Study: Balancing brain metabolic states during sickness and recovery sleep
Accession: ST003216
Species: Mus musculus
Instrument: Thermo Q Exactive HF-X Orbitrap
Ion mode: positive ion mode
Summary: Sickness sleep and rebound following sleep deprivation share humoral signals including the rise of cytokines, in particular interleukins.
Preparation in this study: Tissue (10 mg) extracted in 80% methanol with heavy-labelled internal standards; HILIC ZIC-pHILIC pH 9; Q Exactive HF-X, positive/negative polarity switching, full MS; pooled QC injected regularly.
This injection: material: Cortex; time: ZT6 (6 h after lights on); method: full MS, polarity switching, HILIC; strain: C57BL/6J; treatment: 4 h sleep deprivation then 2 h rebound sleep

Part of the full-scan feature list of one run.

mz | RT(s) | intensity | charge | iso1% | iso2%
84.508 | 88 | 3.7e6 | - | - | -
642.602 | 88 | 3.5e6 | 1 | 43 | -
381.297 | 88 | 3.5e6 | 1 | 22 | -
490.401 | 88 | 3.1e6 | - | - | -
381.202 | 88 | 2.7e6 | 1 | 26 | -
133.064 | 88 | 2.2e6 | - | - | -
373.295 | 88 | 1.5e6 | - | - | -
420.253 | 88 | 1.4e6 | - | - | -
190.144 | 88 | 1.2e6 | - | - | -
804.553 | 88 | 1.2e6 | - | - | -
468.344 | 88 | 9.1e5 | - | - | -
484.384 | 88 | 8.6e5 | - | - | -
735.608 | 88 | 6.9e5 | - | - | -
89.729 | 88 | 4.1e5 | - | - | -
285.294 | 89 | 5.7e6 | - | - | -
109.101 | 89 | 3.3e6 | - | - | -
184.073 | 89 | 2.1e6 | - | - | -
84.509 | 89 | 2.1e6 | - | - | -
706.538 | 89 | 1.9e6 | - | - | -
812.607 | 89 | 1.8e6 | - | - | -
117.070 | 89 | 1.4e6 | - | - | -
357.300 | 89 | 1.4e6 | - | - | -
746.568 | 89 | 1.3e6 | 1 | 48 | -
150.027 | 89 | 1.2e6 | - | - | -
249.257 | 89 | 8.7e5 | - | - | -
595.613 | 89 | 8.1e5 | - | - | -
814.631 | 89 | 8.1e5 | - | - | -
84.620 | 89 | 7.9e5 | - | - | -
71.323 | 90 | 3.4e6 | - | - | -
284.280 | 90 | 3.2e6 | - | - | -
284.321 | 90 | 3.0e6 | - | - | -
415.280 | 90 | 3.0e6 | - | - | -
390.321 | 90 | 2.5e6 | 1 | 25 | -
284.266 | 90 | 2.1e6 | - | - | -
698.499 | 90 | 1.6e6 | - | - | -
415.234 | 90 | 1.5e6 | - | - | -
263.128 | 90 | 1.4e6 | - | - | -
379.284 | 90 | 1.3e6 | - | - | -
326.142 | 90 | 1.1e6 | - | - | -
115.054 | 90 | 1.0e6 | - | - | -
147.065 | 90 | 9.5e5 | - | - | -
567.690 | 90 | 8.0e5 | - | - | -
163.148 | 90 | 7.7e5 | - | - | -
621.629 | 90 | 7.7e5 | - | - | -
397.201 | 91 | 3.8e6 | 1 | 26 | -
295.117 | 91 | 3.2e6 | - | - | -
118.065 | 91 | 2.7e6 | - | - | -
785.588 | 91 | 2.0e6 | - | - | -
104.062 | 91 | 1.7e6 | - | - | -
746.605 | 91 | 1.7e6 | 1 | 62 | -
153.091 | 91 | 1.7e6 | - | - | -
104.052 | 91 | 1.7e6 | - | - | -
846.442 | 91 | 1.6e6 | 1 | 86 | -
141.894 | 91 | 1.4e6 | - | - | -
188.128 | 91 | 1.2e6 | - | - | -
553.566 | 91 | 1.1e6 | - | - | -
798.532 | 91 | 9.9e5 | - | - | -
440.211 | 91 | 8.8e5 | - | - | -
108.310 | 91 | 8.6e5 | - | - | -
145.101 | 91 | 8.5e5 | - | - | -
257.260 | 91 | 8.4e5 | - | - | -
830.569 | 91 | 8.3e5 | - | - | -
125.096 | 91 | 8.3e5 | - | - | -
108.309 | 91 | 8.1e5 | - | - | -
326.305 | 91 | 7.8e5 | - | - | -
94.065 | 91 | 6.8e5 | - | - | -
142.145 | 91 | 5.5e5 | - | - | -
103.801 | 92 | 5.9e6 | - | - | -
270.279 | 92 | 5.7e6 | 1 | 19 | -
103.802 | 92 | 4.7e6 | - | - | -
297.290 | 92 | 3.8e6 | 1 | 20 | -
270.243 | 92 | 3.2e6 | - | - | -
345.274 | 92 | 3.2e6 | - | - | -
105.070 | 92 | 3.1e6 | - | - | -
108.058 | 92 | 3.0e6 | - | - | -
71.324 | 92 | 2.8e6 | - | - | -
108.059 | 92 | 2.5e6 | - | - | -
312.253 | 92 | 2.4e6 | - | - | -
299.258 | 92 | 2.2e6 | - | - | -
387.193 | 92 | 2.2e6 | - | - | -
404.206 | 92 | 2.1e6 | - | - | -
387.180 | 92 | 2.0e6 | - | - | -
263.237 | 92 | 1.8e6 | - | - | -
253.253 | 92 | 1.7e6 | - | - | -
254.248 | 92 | 1.7e6 | - | - | -
103.054 | 92 | 1.6e6 | - | - | -
518.274 | 92 | 1.5e6 | - | - | -
104.053 | 92 | 1.3e6 | - | - | -
226.216 | 92 | 1.2e6 | - | - | -
279.232 | 92 | 1.2e6 | - | - | -
774.600 | 92 | 1.0e6 | - | - | -
614.571 | 92 | 9.0e5 | - | - | -
149.060 | 92 | 8.5e5 | - | - | -
502.280 | 92 | 7.7e5 | - | - | -
83.049 | 92 | 7.5e5 | - | - | -
473.264 | 92 | 7.1e5 | - | - | -
353.266 | 92 | 7.1e5 | - | - | -
85.028 | 92 | 6.8e5 | - | - | -
267.122 | 92 | 6.8e5 | - | - | -
85.126 | 92 | 6.6e5 | - | - | -
